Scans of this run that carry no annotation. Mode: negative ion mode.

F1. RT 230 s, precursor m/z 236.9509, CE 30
strong (>30%): 106.9797
weak (<5%): 61.9870 177.0297 236.9504

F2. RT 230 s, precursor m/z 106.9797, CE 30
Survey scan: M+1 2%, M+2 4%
strong (>30%): 79.9561 106.9797
medium (5-30%): 80.9639

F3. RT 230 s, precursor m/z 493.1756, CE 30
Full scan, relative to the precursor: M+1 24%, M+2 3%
strong (>30%): 106.9797
weak (<5%): 79.9561 107.0018

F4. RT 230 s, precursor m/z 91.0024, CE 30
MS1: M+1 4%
strong (>30%): 52.9539 82.8774 83.0497

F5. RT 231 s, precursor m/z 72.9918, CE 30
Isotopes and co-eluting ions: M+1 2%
strong (>30%): 72.9918
weak (<5%): 60.8917

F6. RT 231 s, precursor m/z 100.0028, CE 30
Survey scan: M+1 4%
strong (>30%): 72.9918
weak (<5%): 54.3447

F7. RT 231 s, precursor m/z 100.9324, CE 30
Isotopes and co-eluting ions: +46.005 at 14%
strong (>30%): 100.9324
weak (<5%): 73.0281

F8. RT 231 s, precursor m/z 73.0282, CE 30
strong (>30%): 73.0282
weak (<5%): 56.9759

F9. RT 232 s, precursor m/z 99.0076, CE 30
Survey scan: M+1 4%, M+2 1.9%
strong (>30%): 55.0177 71.0126 99.0077

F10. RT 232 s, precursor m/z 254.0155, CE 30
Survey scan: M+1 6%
strong (>30%): 61.9871
weak (<5%): 106.9795 173.0090 217.8501

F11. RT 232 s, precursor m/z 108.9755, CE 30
strong (>30%): 81.9519 108.9757
medium (5-30%): 82.9597
weak (<5%): 81.9602

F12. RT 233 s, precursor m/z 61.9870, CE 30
strong (>30%): 61.9870

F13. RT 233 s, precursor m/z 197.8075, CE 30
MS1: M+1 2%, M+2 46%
strong (>30%): 160.8413 162.8383 197.8075
weak (<5%): 154.0308 162.8716

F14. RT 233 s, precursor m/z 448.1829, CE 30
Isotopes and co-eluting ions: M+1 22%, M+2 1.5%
strong (>30%): 61.9870

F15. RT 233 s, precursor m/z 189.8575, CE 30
strong (>30%): 143.8643 161.8749
medium (5-30%): 61.9871 189.8578
weak (<5%): 117.9140

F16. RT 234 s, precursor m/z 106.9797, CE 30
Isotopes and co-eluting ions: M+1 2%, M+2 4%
strong (>30%): 79.9561 106.9797
medium (5-30%): 80.9639

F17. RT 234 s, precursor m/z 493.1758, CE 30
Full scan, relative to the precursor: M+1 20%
strong (>30%): 106.9797
weak (<5%): 79.9560

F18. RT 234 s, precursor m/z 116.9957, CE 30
strong (>30%): 73.0282
medium (5-30%): 99.0076

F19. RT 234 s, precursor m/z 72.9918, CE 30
strong (>30%): 73.0282
medium (5-30%): 72.9919

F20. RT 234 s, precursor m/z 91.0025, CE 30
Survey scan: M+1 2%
strong (>30%): 51.3908 53.5010 61.3098 68.5928 84.3962

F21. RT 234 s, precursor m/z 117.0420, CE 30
strong (>30%): 73.0282
medium (5-30%): 99.0075

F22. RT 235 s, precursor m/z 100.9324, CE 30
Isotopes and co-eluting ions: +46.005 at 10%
strong (>30%): 100.9325
weak (<5%): 59.0124 73.0281

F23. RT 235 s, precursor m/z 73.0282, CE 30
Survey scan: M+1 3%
strong (>30%): 73.0282
medium (5-30%): 72.9919

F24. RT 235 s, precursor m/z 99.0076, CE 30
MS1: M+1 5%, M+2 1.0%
strong (>30%): 55.0175 99.0076
medium (5-30%): 71.0125

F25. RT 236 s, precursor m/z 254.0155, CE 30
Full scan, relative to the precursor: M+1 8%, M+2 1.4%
strong (>30%): 61.9870
weak (<5%): 173.0088 217.8507

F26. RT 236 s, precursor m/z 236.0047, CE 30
strong (>30%): 61.9870 199.9414
medium (5-30%): 155.9515
weak (<5%): 71.0126 99.0076 99.9246 108.0444 112.9869 117.0182 119.9226 135.9012 142.9982 173.0084 173.9176

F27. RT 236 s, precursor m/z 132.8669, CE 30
strong (>30%): 132.8668
weak (<5%): 71.0125 115.0022

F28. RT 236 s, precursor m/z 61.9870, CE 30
strong (>30%): 61.9870

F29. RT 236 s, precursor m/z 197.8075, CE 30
strong (>30%): 160.8414 162.8383 197.8075
weak (<5%): 154.0305 154.0504

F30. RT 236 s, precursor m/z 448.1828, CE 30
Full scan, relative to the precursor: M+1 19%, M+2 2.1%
strong (>30%): 61.9871

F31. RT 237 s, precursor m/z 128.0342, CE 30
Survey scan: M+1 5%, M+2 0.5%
strong (>30%): 128.0343
weak (<5%): 82.0286 99.9881 103.6532 104.4390 115.2516

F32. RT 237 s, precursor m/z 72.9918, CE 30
strong (>30%): 73.0282
medium (5-30%): 72.9919

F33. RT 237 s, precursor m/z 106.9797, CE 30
strong (>30%): 79.9561 106.9797
medium (5-30%): 80.9640

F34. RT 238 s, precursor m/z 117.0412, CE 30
strong (>30%): 73.0282
medium (5-30%): 99.0077

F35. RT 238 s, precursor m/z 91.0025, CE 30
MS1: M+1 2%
strong (>30%): 71.2319

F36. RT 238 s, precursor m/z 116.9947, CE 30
strong (>30%): 73.0282
medium (5-30%): 99.0076

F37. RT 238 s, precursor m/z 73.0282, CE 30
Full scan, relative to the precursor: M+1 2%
strong (>30%): 73.0282
medium (5-30%): 72.9919

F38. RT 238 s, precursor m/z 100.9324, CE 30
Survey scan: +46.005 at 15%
strong (>30%): 100.9324
weak (<5%): 55.0179 72.0500 73.0283 73.9953

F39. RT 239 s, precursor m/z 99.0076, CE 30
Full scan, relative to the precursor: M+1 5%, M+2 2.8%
strong (>30%): 55.0176 71.0126 99.0076
weak (<5%): 88.8869

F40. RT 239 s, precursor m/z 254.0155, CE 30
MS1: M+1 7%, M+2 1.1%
strong (>30%): 61.9871
weak (<5%): 173.0089 216.1944 217.8494

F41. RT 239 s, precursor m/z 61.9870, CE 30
strong (>30%): 61.9870

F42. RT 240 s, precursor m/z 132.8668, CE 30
strong (>30%): 132.8668
weak (<5%): 71.0126 72.9918 75.0074 115.0023

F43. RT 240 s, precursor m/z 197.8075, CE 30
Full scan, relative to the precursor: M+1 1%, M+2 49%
strong (>30%): 160.8414 162.8383 197.8075
weak (<5%): 154.0505 162.8051

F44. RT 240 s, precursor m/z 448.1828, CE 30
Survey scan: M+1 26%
strong (>30%): 61.9870

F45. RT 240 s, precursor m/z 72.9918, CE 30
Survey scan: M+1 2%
strong (>30%): 72.9918 73.0282

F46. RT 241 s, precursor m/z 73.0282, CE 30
strong (>30%): 72.9918 73.0282

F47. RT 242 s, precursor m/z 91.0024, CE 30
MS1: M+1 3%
strong (>30%): 54.3235 55.0623 68.5650 87.3740 87.9671

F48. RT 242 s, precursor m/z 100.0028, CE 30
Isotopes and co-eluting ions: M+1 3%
strong (>30%): 72.9918
weak (<5%): 56.9111 88.9496

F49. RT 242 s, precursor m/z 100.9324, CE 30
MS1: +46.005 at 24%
strong (>30%): 100.9324
weak (<5%): 72.9922 73.0282

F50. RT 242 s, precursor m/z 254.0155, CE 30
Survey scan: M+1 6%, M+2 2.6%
strong (>30%): 61.9870
weak (<5%): 173.0085 217.8492

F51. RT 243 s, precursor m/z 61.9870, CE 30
strong (>30%): 61.9870

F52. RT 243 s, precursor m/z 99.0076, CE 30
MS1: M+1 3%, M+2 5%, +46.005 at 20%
strong (>30%): 71.0126 99.0077
medium (5-30%): 55.0177

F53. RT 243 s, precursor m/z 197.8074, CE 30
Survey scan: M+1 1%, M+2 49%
strong (>30%): 160.8413 162.8383 197.8075
weak (<5%): 61.9870 154.0502

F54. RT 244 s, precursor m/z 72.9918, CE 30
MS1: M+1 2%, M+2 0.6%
strong (>30%): 72.9918
weak (<5%): 61.0374

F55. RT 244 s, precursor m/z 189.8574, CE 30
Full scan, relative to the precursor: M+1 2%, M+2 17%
strong (>30%): 143.8642 161.8749
medium (5-30%): 61.9870 189.8575
weak (<5%): 117.9141

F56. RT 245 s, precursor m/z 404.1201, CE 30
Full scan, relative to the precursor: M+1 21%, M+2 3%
strong (>30%): 61.9870

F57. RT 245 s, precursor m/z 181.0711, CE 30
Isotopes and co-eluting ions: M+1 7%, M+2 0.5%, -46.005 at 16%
strong (>30%): 125.8720 151.8758 157.8620 166.0265
medium (5-30%): 61.9873 92.9188 124.8915 135.0663 136.9089 137.0236 146.8678

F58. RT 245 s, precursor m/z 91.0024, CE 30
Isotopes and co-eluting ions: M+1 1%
strong (>30%): 91.0282

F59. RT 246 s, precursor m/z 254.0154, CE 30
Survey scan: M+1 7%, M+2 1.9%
strong (>30%): 61.9870
weak (<5%): 217.8497

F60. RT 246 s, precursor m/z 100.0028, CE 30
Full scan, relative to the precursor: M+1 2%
strong (>30%): 72.9918
weak (<5%): 51.0134 81.0899

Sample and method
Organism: Arabidopsis thaliana
Mass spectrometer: Thermo Q Exactive HF hybrid Orbitrap
Method: HILIC amide, negative mode
Material: plant tissue
Dataset: Arabidopsis Nit1 knockout metabolomics
